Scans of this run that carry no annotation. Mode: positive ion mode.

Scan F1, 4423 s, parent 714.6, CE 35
{534.1, 655},{551.8, 1137},{695.9, 10000}

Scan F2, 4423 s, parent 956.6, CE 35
{336.9, 401},{597.2, 905},{615.0, 10000},{758.8, 1322},{775.9, 607}
{776.8, 1401}

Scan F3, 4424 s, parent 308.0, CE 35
{219.8, 3544},{290.2, 10000}

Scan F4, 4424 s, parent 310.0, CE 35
{249.8, 10000},{267.8, 5507},{281.8, 5365},{282.7, 1431},{291.8, 9484}
{293.1, 481}

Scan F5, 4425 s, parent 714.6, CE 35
{534.0, 467},{551.5, 1204},{696.0, 10000}

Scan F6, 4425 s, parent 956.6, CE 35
{597.1, 988},{615.0, 10000},{758.9, 1335},{775.8, 933},{776.8, 975}

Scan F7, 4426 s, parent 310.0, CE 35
{150.9, 4497},{267.8, 5138},{274.7, 2248},{281.9, 1292},{291.7, 10000}

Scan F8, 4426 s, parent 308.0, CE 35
{266.7, 4515},{279.8, 6515},{287.7, 3856},{290.2, 902},{290.8, 10000}

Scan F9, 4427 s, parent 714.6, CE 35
{533.9, 484},{551.6, 1342},{696.0, 10000}

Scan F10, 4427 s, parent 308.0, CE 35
{270.7, 1337},{289.9, 10000},{291.1, 1559}

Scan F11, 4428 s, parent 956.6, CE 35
{597.2, 962},{615.0, 10000},{759.0, 1150},{775.7, 717},{776.5, 1594}

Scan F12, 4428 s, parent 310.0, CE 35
{268.8, 10000},{281.8, 2837},{291.2, 5444},{291.8, 6172}

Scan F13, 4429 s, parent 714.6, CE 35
{533.9, 705},{551.7, 1136},{695.9, 10000}

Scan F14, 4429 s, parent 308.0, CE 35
{279.8, 6},{280.8, 2},{289.7, 3},{299.1, 1},{307.6, 10000}

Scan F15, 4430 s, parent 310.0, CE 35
{241.9, 624},{281.7, 4761},{292.0, 10000},{300.8, 2900}

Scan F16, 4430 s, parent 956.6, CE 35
{597.0, 936},{615.0, 10000},{759.0, 1370},{775.7, 862},{776.7, 1100}

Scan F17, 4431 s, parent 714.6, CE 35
{534.0, 432},{551.7, 1370},{695.9, 10000}

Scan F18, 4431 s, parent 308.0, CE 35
{266.7, 8939},{279.8, 7054},{290.2, 10000},{291.0, 5644},{297.9, 6545}

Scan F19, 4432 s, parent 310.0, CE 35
{267.7, 10000},{279.9, 1309},{281.8, 7644},{291.9, 8575}

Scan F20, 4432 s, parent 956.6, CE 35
{597.0, 839},{615.0, 10000},{758.9, 1414},{776.0, 802},{776.7, 967}

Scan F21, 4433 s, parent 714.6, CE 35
{534.0, 744},{551.8, 1276},{695.4, 1387},{696.1, 10000},{714.9, 415}

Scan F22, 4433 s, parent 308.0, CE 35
{168.8, 7423},{286.8, 10000}

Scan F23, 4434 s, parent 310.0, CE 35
{281.8, 4098},{289.1, 9128},{289.9, 10000},{291.7, 6256},{307.8, 3644}

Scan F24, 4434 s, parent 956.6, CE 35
{597.1, 1201},{615.0, 10000},{759.0, 1070},{775.1, 445},{776.1, 735}
{776.9, 646}

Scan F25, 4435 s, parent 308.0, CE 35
{122.8, 605},{266.8, 1665},{272.3, 1126},{273.7, 1762},{279.8, 10000}
{288.3, 448},{290.0, 481},{290.9, 2617},{297.7, 2522}

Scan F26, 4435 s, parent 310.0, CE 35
{219.8, 2090},{263.8, 5050},{268.9, 2391},{281.8, 3328},{291.8, 10000}
{293.1, 3202}

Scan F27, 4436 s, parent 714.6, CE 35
{551.7, 920},{695.9, 10000}

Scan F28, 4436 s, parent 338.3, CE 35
{337.9, 10000}

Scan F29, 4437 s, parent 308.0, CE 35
{168.8, 3765},{265.8, 8817},{280.9, 10000},{281.8, 1334}

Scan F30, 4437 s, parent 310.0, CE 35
{251.1, 2286},{267.3, 8919},{282.0, 1744},{289.9, 883},{291.7, 10000}

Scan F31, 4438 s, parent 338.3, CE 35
{337.9, 10000},{338.8, 524}

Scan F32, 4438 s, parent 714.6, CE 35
{534.0, 576},{551.2, 548},{551.9, 1078},{695.9, 10000},{714.8, 431}

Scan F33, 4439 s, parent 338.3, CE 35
{337.9, 10000},{338.8, 460}

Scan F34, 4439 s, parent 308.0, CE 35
{272.0, 983},{279.8, 2228},{280.7, 10000},{290.0, 3951}

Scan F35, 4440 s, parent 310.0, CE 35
{235.2, 1186},{251.0, 2660},{267.8, 4514},{268.7, 10000},{281.8, 3057}
{282.8, 5367}

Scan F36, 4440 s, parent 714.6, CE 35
{533.9, 720},{551.6, 1455},{695.9, 10000}

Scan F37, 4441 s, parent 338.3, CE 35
{337.9, 10000},{338.8, 222}

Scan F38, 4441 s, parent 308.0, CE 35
{265.3, 5864},{266.9, 8096},{289.7, 6565},{290.7, 10000}

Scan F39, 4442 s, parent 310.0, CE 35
{251.9, 1257},{267.3, 601},{289.1, 3578},{291.9, 10000}

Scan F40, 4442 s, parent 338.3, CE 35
{101.4, 682},{140.7, 756},{150.6, 659},{162.7, 777},{168.8, 690}
{213.0, 487},{280.7, 596},{281.7, 636},{284.5, 1087},{297.6, 2251}
{304.1, 3806},{310.7, 609},{318.7, 417},{320.8, 10000},{321.9, 2441}
{322.9, 4304}

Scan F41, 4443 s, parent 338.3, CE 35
{337.9, 10000}

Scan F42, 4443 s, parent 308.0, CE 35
{271.9, 5434},{280.8, 8121},{298.1, 10000}

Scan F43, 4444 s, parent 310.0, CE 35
{123.9, 1387},{163.8, 6466},{252.1, 1835},{255.7, 7566},{291.1, 8611}
{292.1, 5738},{301.1, 10000}

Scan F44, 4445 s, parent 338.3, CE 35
{337.9, 10000}

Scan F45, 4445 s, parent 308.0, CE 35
{265.1, 3713},{277.9, 2456},{279.2, 625},{279.8, 1670},{290.8, 10000}

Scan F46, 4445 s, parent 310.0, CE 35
{227.9, 3606},{229.8, 2906},{263.2, 1935},{264.7, 754},{268.7, 10000}
{283.1, 4862},{288.9, 6400},{291.9, 5825}

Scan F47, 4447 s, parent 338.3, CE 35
{337.9, 10000}

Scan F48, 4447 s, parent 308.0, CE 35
{267.0, 803},{272.1, 1960},{289.7, 10000}

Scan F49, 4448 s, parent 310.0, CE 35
{267.8, 7884},{281.8, 3600},{289.1, 10000},{291.7, 9012}

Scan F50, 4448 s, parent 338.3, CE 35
{337.9, 10000}

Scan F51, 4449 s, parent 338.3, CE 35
{138.6, 820},{170.5, 663},{254.1, 623},{268.4, 557},{292.5, 1149}
{294.9, 637},{303.9, 3408},{305.0, 556},{310.6, 539},{320.8, 10000}
{321.4, 2446},{322.0, 9224},{322.9, 2318}

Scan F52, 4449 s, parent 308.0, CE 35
{271.8, 7164},{280.8, 3920},{282.0, 9033},{289.9, 3314},{290.9, 10000}
{300.4, 5082}

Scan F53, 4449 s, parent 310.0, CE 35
{241.8, 7986},{250.0, 4017},{251.8, 10000},{281.7, 6847},{292.9, 5005}
{307.7, 6644}

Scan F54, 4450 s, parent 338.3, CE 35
{337.9, 10000}

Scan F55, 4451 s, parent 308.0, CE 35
{266.9, 6842},{277.9, 10000}

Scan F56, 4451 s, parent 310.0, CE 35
{173.9, 3526},{267.8, 4302},{291.9, 10000}

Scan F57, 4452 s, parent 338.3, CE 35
{337.8, 10000}

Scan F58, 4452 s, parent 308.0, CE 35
{249.9, 6559},{272.7, 10000},{281.0, 2496},{287.2, 2186},{289.9, 2853}
{290.9, 2497}

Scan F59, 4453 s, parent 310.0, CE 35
{267.9, 10000},{286.1, 8368},{288.8, 3405},{291.2, 2489},{292.0, 6191}
{292.7, 3161}

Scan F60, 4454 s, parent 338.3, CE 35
{337.9, 10000}

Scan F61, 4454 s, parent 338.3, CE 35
{186.7, 484},{254.9, 842},{268.8, 2593},{276.6, 1300},{304.1, 712}
{321.9, 10000},{323.0, 8447},{330.2, 707}

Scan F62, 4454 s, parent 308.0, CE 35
{266.0, 6243},{272.7, 2581},{290.7, 10000}

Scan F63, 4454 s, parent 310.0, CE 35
{235.8, 1674},{267.3, 4490},{281.4, 1885},{282.1, 2062},{283.8, 5054}
{291.9, 10000}

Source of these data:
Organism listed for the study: Solanum lycopersicum
Acquired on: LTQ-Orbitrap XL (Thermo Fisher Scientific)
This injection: tissue: fruit; organism: Solanum lycopersicum; ecotype: Micro-Tom
Study: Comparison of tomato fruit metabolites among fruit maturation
